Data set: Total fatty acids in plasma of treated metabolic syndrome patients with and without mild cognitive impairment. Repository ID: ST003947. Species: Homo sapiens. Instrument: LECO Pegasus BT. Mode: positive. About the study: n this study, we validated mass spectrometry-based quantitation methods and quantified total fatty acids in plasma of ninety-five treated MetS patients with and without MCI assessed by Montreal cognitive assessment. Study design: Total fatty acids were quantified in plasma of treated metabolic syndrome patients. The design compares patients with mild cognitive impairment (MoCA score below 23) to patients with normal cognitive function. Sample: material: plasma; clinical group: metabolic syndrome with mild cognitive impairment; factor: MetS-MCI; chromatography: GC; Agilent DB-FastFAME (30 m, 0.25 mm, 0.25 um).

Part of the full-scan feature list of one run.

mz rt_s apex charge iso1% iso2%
55.054 248 2.5e4 - - -
55.054 625 6.7e4 - - -
69.070 625 5.1e4 - - -
55.054 1116 8.1e2 - - -
